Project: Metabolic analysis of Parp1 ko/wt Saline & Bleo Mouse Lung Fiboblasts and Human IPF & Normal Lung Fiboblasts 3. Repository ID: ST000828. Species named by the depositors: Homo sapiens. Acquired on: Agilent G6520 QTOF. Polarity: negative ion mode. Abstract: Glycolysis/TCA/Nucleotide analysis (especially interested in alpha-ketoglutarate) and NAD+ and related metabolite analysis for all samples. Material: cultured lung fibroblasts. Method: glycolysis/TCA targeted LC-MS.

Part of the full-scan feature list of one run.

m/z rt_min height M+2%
872.535 4.62 1.4e3 -
860.535 4.62 1.4e3 -
242.075 4.62 6.0e2 -
183.003 4.63 7.9e2 -
459.296 4.63 7.3e2 -
353.044 4.63 6.2e2 -
123.044 4.65 9.4e2 -
297.146 4.65 7.1e2 -
188.043 4.68 1.5e3 -
1176.234 4.68 1.2e3 -
176.989 4.68 1.1e3 -
353.211 4.68 7.4e2 -
199.167 4.68 7.3e2 -
873.543 4.68 7.2e2 -
239.198 4.68 6.7e2 -
298.999 4.70 1.0e3 -
321.226 4.70 6.3e2 -
833.516 4.72 1.5e3 -
283.162 4.72 1.1e3 -
356.173 4.72 9.8e2 -
298.250 4.72 6.8e2 -
315.208 4.72 6.2e2 -
272.230 4.72 5.9e2 -
291.215 4.73 8.0e2 -
204.020 4.73 7.6e2 -
1010.020 4.73 5.9e2 -
862.551 4.75 1.3e3 -
283.158 4.77 1.4e3 -
835.530 4.77 1.1e3 -
172.957 4.77 8.2e2 -
118.970 4.77 6.8e2 -
429.005 4.77 6.4e2 -
365.224 4.77 6.0e2 -
151.051 4.78 9.9e2 -
421.229 4.78 9.0e2 -
345.240 4.78 6.2e2 -
235.178 4.80 1.3e3 -
271.088 4.80 7.9e2 -
449.317 4.80 7.0e2 -
170.077 4.80 6.4e2 -
367.102 4.80 5.9e2 -
158.082 4.80 5.8e2 -
293.184 4.82 1.5e3 -
834.519 4.82 7.2e2 -
982.316 4.82 6.7e2 -
836.535 4.83 6.4e2 -
317.217 4.83 6.2e2 -
328.235 4.85 9.9e2 -
959.475 4.85 9.4e2 -
435.304 4.85 8.4e2 -
143.032 4.87 7.1e2 -
883.995 4.87 7.1e2 -
343.221 4.87 6.9e2 -
305.017 4.88 9.4e2 -
387.019 4.88 8.4e2 -
999.013 4.88 7.9e2 -
356.170 4.88 6.9e2 -
335.231 4.90 1.0e3 -
357.929 4.90 9.8e2 -
533.283 4.90 7.2e2 -
989.015 4.90 6.1e2 -
557.285 4.92 1.6e3 -
239.201 4.92 8.2e2 -
295.230 4.92 6.4e2 -
342.262 4.92 6.0e2 -
698.625 4.93 7.5e2 -
511.301 4.93 7.3e2 -
174.991 4.95 1.2e3 -
151.052 4.95 8.9e2 -
449.326 4.97 9.1e2 -
218.031 4.97 7.3e2 -
434.330 4.97 6.6e2 -
286.104 4.97 6.4e2 -
558.289 4.97 6.3e2 -
1006.978 4.97 5.8e2 -
250.187 4.98 1.6e3 -
228.064 4.98 1.0e3 -
152.931 4.98 6.7e2 -
223.020 5.00 9.9e2 -
169.070 5.00 9.7e2 -
337.224 5.00 8.1e2 -
298.245 5.00 7.5e2 -
142.020 5.00 6.8e2 -
447.132 5.02 1.3e3 -
259.096 5.02 9.0e2 -
343.227 5.02 7.4e2 -
306.252 5.02 6.7e2 -
725.523 5.02 5.8e2 -
507.272 5.03 1.3e3 -
335.235 5.03 1.3e3 74
533.290 5.03 9.2e2 -
118.971 5.03 9.0e2 -
356.170 5.03 6.8e2 -
195.137 5.03 6.6e2 -
325.186 5.03 6.1e2 -
984.989 5.03 6.1e2 -
239.125 5.05 1.5e3 -
271.222 5.05 9.5e2 -
449.320 5.05 8.7e2 -
388.822 5.05 5.9e2 -
138.019 5.05 5.8e2 -
531.271 5.07 1.6e3 -
153.031 5.07 1.5e3 -
377.082 5.07 7.8e2 -
483.269 5.08 9.3e2 -
169.070 5.08 7.5e2 -
197.058 5.08 6.9e2 -
271.090 5.08 6.6e2 -
289.106 5.08 6.4e2 -
532.272 5.08 6.3e2 -
134.894 5.10 1.5e3 -
152.036 5.10 7.5e2 -
686.600 5.10 7.5e2 -
292.072 5.10 5.8e2 -
1036.058 5.12 7.2e2 -
700.622 5.12 5.8e2 -
319.225 5.17 1.1e3 -
216.033 5.18 1.2e3 -
300.204 5.18 7.3e2 -
248.041 5.18 6.9e2 -
343.223 5.18 5.9e2 -
510.290 5.20 1.6e3 -
309.171 5.20 8.4e2 -
889.563 5.22 6.5e2 -
255.378 5.22 5.8e2 -
243.197 5.23 8.4e2 -
994.020 5.23 6.9e2 -
529.253 5.23 6.4e2 -
978.976 5.25 1.2e3 -
154.945 5.25 8.3e2 -
387.022 5.25 7.8e2 -
190.014 5.25 6.8e2 -
242.074 5.25 6.1e2 -
225.184 5.27 9.6e2 -
309.177 5.27 8.6e2 -
214.188 5.27 8.5e2 -
484.177 5.27 8.1e2 -
154.947 5.28 7.4e2 -
183.005 5.30 1.2e3 -
884.006 5.30 7.8e2 -
152.932 5.30 6.0e2 -
299.003 5.33 9.1e2 -
483.269 5.33 9.0e2 -
239.128 5.33 8.5e2 -
310.143 5.33 6.5e2 -
146.080 5.33 6.4e2 -
242.176 5.35 1.1e3 -
355.046 5.35 7.8e2 -
242.079 5.35 7.3e2 -
263.054 5.35 6.0e2 -
150.046 5.38 1.2e3 -
994.031 5.38 6.2e2 -
94.925 5.38 5.9e2 -
434.335 5.40 9.1e2 -
243.193 5.40 8.5e2 -
177.039 5.40 6.7e2 -
187.100 5.40 6.2e2 -
766.532 5.40 6.0e2 -
121.032 5.42 1.5e3 -
198.073 5.42 8.9e2 -
176.990 5.42 8.6e2 -
123.042 5.42 6.6e2 -
345.006 5.42 5.8e2 -
198.076 5.43 9.1e2 -
129.090 5.43 7.9e2 -
265.145 5.43 7.3e2 -
371.062 5.43 6.0e2 -
484.175 5.43 5.8e2 -
200.174 5.45 8.5e2 -
449.322 5.47 7.8e2 -
211.063 5.47 7.2e2 -
215.166 5.47 5.7e2 -
249.180 5.48 7.9e2 -
152.043 5.48 7.2e2 -
190.012 5.48 7.1e2 -
188.022 5.48 6.9e2 -
242.076 5.48 6.7e2 -
387.014 5.48 6.0e2 -
92.927 5.50 1.3e3 -
304.233 5.50 1.0e3 -
244.064 5.50 9.5e2 -
311.165 5.52 7.6e2 -
267.232 5.52 6.7e2 -
300.206 5.52 6.4e2 -
112.985 5.52 6.4e2 -
299.005 5.53 1.2e3 -
311.169 5.55 8.9e2 -
316.111 5.55 6.6e2 -
354.053 5.57 6.9e2 -
262.057 5.57 6.3e2 -
300.201 5.60 7.3e2 -
223.170 5.60 5.8e2 -
249.977 5.62 7.1e2 -
181.010 5.62 6.7e2 -
242.213 5.62 6.4e2 -
482.285 5.62 5.9e2 -
297.244 5.63 9.5e2 -
434.333 5.63 9.4e2 -
329.146 5.63 6.9e2 -
204.082 5.65 1.4e3 -
